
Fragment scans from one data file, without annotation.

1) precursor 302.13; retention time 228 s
{"mzs": [257.07,302.13,193.10,133.06], "intensities": [100,31,12,5]}

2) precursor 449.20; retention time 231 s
{"mzs": [449.20], "intensities": [100]}

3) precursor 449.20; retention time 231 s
{"mzs": [83.05,449.20,233.10,81.03,127.04,145.05], "intensities": [100,90,56,12,10,5]}

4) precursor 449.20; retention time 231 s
{"mzs": [449.20,83.05,233.10], "intensities": [100,91,54]}

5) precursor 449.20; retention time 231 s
{"mzs": [83.05,449.20,233.10,81.03,127.04], "intensities": [100,87,48,11,10]}

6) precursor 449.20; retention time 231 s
{"mzs": [449.20,83.05,233.10], "intensities": [100,96,55]}

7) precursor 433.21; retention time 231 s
{"mzs": [433.21,155.07,111.04,173.08,217.11,389.18,83.05], "intensities": [100,63,12,12,10,9,6]}

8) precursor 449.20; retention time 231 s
{"mzs": [83.05,449.20,233.10,81.03,127.04,145.05], "intensities": [100,87,55,12,10,5]}

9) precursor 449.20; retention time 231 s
{"mzs": [83.05,449.20,233.10], "intensities": [100,98,58]}

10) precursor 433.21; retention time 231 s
{"mzs": [433.21,155.07,173.08,111.04,389.18,217.11,83.05], "intensities": [100,63,12,12,10,10,6]}

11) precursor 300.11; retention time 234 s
{"mzs": [300.11,191.09,255.06,131.05,98.06,185.05,177.01], "intensities": [100,23,14,7,6,5,3]}

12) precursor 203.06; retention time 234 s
{"mzs": [102.03,90.53,110.02,167.01,125.99,111.04,154.99,98.51,81.52,99.53,113.96,145.04,97.99,111.02], "intensities": [100,56,39,33,27,22,20,19,17,14,13,12,10,10]}

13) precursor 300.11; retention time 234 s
{"mzs": [300.11,191.09,255.06,131.05,98.06,185.05,177.01], "intensities": [100,22,13,7,6,5,3]}

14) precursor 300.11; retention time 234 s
{"mzs": [300.11,191.09,255.06,131.05,98.06,185.05,177.01], "intensities": [100,22,13,8,6,5,3]}

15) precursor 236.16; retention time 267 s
{"mzs": [102.03,90.53,110.02,167.01,125.99,81.52,154.99,111.04,98.51,102.54,113.96,99.53,145.04,111.02], "intensities": [100,44,32,28,19,16,14,14,13,8,8,8,8,8]}

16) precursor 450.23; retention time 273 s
{"mzs": [433.21,155.07,450.23,173.08,111.04,217.11,389.18], "intensities": [100,43,16,9,7,6,4]}

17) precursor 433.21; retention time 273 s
{"mzs": [433.21,155.07,173.08,111.04,217.11,389.18,83.05], "intensities": [100,58,12,11,9,8,6]}

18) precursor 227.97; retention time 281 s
{"mzs": [78.92,227.97,183.98], "intensities": [100,39,6]}

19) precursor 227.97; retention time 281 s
{"mzs": [78.92,227.97,183.98], "intensities": [100,40,6]}

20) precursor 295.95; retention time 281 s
{"mzs": [227.97,78.92,295.95], "intensities": [100,43,7]}

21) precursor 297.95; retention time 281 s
{"mzs": [227.97,229.96,295.95,297.95,228.97,230.97], "intensities": [100,99,23,22,9,9]}

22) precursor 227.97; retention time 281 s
{"mzs": [227.97], "intensities": [100]}

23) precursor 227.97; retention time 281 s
{"mzs": [78.92,227.97,183.98], "intensities": [100,39,6]}

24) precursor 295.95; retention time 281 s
{"mzs": [227.97,78.92], "intensities": [100,45]}

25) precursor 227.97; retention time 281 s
{"mzs": [78.92,227.97,183.98], "intensities": [100,38,6]}

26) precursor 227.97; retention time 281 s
{"mzs": [78.92,227.97,183.98], "intensities": [100,38,6]}

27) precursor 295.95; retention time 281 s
{"mzs": [227.97,229.96,295.95,228.97,230.97], "intensities": [100,97,24,9,9]}

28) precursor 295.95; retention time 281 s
{"mzs": [227.97,78.92,295.95], "intensities": [100,30,7]}

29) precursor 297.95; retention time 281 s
{"mzs": [229.96,80.92], "intensities": [100,45]}

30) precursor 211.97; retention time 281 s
{"mzs": [211.97], "intensities": [100]}

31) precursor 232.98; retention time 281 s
{"mzs": [229.98,211.97,213.97,230.98,232.98], "intensities": [100,44,42,9,9]}

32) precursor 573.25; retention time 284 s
{"mzs": [573.25,568.30,569.30,570.30], "intensities": [100,19,5,1]}

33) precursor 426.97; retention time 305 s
{"mzs": [426.97,80.97,406.96,79.96,386.96], "intensities": [100,25,15,12,2]}

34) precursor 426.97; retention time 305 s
{"mzs": [426.97,80.97,406.96,79.96,386.96], "intensities": [100,28,17,14,3]}

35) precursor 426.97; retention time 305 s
{"mzs": [426.97,80.96,406.96,79.96,386.96], "intensities": [100,24,16,11,3]}

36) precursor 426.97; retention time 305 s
{"mzs": [426.97,80.96,406.96,79.96,386.96], "intensities": [100,27,17,13,3]}

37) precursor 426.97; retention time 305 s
{"mzs": [426.97], "intensities": [100]}

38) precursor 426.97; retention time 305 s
{"mzs": [426.97,80.97,406.96,79.96,386.96], "intensities": [100,24,15,12,2]}

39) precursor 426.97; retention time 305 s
{"mzs": [426.97,80.97,406.96,79.96], "intensities": [100,27,16,12]}

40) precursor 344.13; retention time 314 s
{"mzs": [344.13,155.07,251.08,273.06,322.12,181.06,163.03,111.04,236.08], "intensities": [100,14,8,4,3,2,2,1,1]}

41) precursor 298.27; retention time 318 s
{"mzs": [298.27,280.26,268.26,60.04,69.07,95.09,81.07], "intensities": [100,9,7,6,4,4,4]}

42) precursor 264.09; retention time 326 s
{"mzs": [256.30,102.03,110.02,90.53,257.30,111.04,167.01,154.99,98.51,125.99,81.52,111.02,99.53,264.09], "intensities": [100,49,25,21,18,18,15,12,9,9,8,6,6,5]}

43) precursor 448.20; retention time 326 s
{"mzs": [147.08,403.15,448.20,283.05,359.16], "intensities": [100,83,40,13,7]}

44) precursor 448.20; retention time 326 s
{"mzs": [147.08,403.15,448.20,201.09,283.05,359.16,219.06], "intensities": [100,98,69,18,13,6,4]}

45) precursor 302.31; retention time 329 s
{"mzs": [302.31,284.29,285.30], "intensities": [100,4,1]}

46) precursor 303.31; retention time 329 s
{"mzs": [303.31,285.30,60.04,267.29,255.29,61.05,95.09], "intensities": [100,99,56,10,9,7,6]}

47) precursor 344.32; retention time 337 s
{"mzs": [344.32,60.04,88.08,300.29,282.28,326.31,270.28], "intensities": [100,51,44,39,23,3,3]}

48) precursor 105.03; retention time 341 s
{"mzs": [105.03,95.05,53.04,81.03,77.04,51.02], "intensities": [100,44,26,9,5,5]}

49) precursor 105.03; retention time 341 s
{"mzs": [105.03,95.05,53.04,81.03,77.04,51.02], "intensities": [100,43,25,10,5,5]}

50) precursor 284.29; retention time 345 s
{"mzs": [284.29,266.28,95.09,81.07,109.10,69.07,83.09], "intensities": [100,9,3,3,2,2,2]}

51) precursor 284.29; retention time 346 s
{"mzs": [284.29,266.28,95.09,81.07,69.07,70.07,83.09], "intensities": [100,9,3,3,2,2,2]}

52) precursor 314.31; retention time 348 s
{"mzs": [314.31,284.29,296.29,60.04,268.30,57.07,56.05], "intensities": [100,12,10,4,3,3,2]}

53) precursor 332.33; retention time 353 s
{"mzs": [330.34,332.33], "intensities": [100,77]}

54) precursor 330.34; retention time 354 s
{"mzs": [330.34,312.33,60.04,282.32,95.09,294.32,81.07,83.09,67.05,109.10,97.10], "intensities": [100,78,48,8,7,7,6,4,4,3,3]}

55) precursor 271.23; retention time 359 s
{"mzs": [112.99,146.97,174.96,129.98,116.93,191.95,248.96,242.94,180.97,115.92,102.96,271.23], "intensities": [100,62,52,20,13,12,11,11,9,6,5,4]}

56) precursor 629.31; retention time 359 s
{"mzs": [629.31,493.19,448.13,246.07,403.07,404.14,361.06], "intensities": [100,28,14,14,11,10,9]}

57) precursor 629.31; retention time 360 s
{"mzs": [629.31,493.19,246.07,448.13,403.07,361.06,404.14], "intensities": [100,26,15,13,13,10,10]}

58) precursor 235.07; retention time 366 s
{"mzs": [147.08,217.04,119.09,235.05], "intensities": [100,35,9,7]}

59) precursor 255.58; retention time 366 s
{"mzs": [147.08,119.09,148.08], "intensities": [100,5,5]}

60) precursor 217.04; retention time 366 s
{"mzs": [217.04], "intensities": [100]}

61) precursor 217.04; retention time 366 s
{"mzs": [217.04], "intensities": [100]}

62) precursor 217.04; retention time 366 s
{"mzs": [217.04], "intensities": [100]}

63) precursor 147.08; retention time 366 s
{"mzs": [119.09,147.08,91.05,137.10,117.07], "intensities": [100,83,13,10,4]}

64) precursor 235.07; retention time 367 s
{"mzs": [147.08,148.08,119.09,165.09], "intensities": [100,11,7,6]}

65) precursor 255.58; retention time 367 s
{"mzs": [147.08,119.09,148.08], "intensities": [100,5,5]}

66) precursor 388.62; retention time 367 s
{"mzs": [147.08,377.11,119.09,277.03,368.11], "intensities": [100,8,7,6,6]}

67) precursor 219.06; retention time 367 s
{"mzs": [147.08,148.08,119.09,165.09], "intensities": [100,11,7,6]}

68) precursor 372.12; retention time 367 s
{"mzs": [372.12,372.35,60.04,88.08,328.32,310.31,147.08,148.08,354.34,298.31], "intensities": [100,30,12,11,10,6,1,1,1,1]}

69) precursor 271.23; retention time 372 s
{"mzs": [271.23], "intensities": [100]}

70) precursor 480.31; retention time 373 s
{"mzs": [339.29,480.31,69.07,83.09], "intensities": [100,12,5,5]}

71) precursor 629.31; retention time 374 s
{"mzs": [629.31,493.19,448.13,404.14,246.07,202.08,361.06], "intensities": [100,44,16,9,5,3,2]}

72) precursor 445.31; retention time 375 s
{"mzs": [445.31], "intensities": [100]}

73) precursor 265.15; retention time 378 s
{"mzs": [265.15,96.96], "intensities": [100,25]}

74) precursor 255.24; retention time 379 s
{"mzs": [220.11,255.24,221.12], "intensities": [100,62,18]}

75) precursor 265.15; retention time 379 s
{"mzs": [265.15,96.96], "intensities": [100,29]}

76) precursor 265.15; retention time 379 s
{"mzs": [265.15,96.96], "intensities": [100,24]}

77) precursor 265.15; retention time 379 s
{"mzs": [265.15], "intensities": [100]}

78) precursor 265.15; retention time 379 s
{"mzs": [265.15,96.96], "intensities": [100,17]}

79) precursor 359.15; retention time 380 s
{"mzs": [359.16], "intensities": [100]}

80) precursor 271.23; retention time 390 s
{"mzs": [271.23,225.22], "intensities": [100,9]}

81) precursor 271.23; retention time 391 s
{"mzs": [271.23,225.22], "intensities": [100,10]}

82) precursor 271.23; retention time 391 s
{"mzs": [112.99,146.97,116.93,174.96,115.92,129.98,248.96,242.94,191.95,180.97,271.23,144.92,102.96,117.93], "intensities": [100,67,45,43,35,20,13,11,9,9,8,6,5,5]}

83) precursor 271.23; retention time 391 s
{"mzs": [271.23], "intensities": [100]}

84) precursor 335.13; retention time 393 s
{"mzs": [335.13], "intensities": [100]}

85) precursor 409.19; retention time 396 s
{"mzs": [409.19], "intensities": [100]}

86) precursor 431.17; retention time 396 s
{"mzs": [409.19,431.17,410.20], "intensities": [100,56,29]}

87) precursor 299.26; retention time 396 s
{"mzs": [112.99,146.97,116.93,115.92,174.96,129.98,248.96,242.94,144.92,191.95,180.97,299.26,117.93,99.93], "intensities": [100,61,57,49,41,19,13,9,9,8,8,7,6,6]}

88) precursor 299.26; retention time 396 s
{"mzs": [299.26,299.10], "intensities": [100,8]}

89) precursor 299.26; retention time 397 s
{"mzs": [299.26], "intensities": [100]}

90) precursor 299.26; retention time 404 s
{"mzs": [112.99,116.93,115.92,146.97,174.96,129.98,248.96,144.92,99.93,242.94,117.93,180.97,191.95,299.26], "intensities": [100,72,64,63,35,19,13,12,9,9,8,8,7,6]}

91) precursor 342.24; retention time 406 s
{"mzs": [150.06,342.24,190.09,81.07,69.07,274.18], "intensities": [100,83,6,5,4,4]}
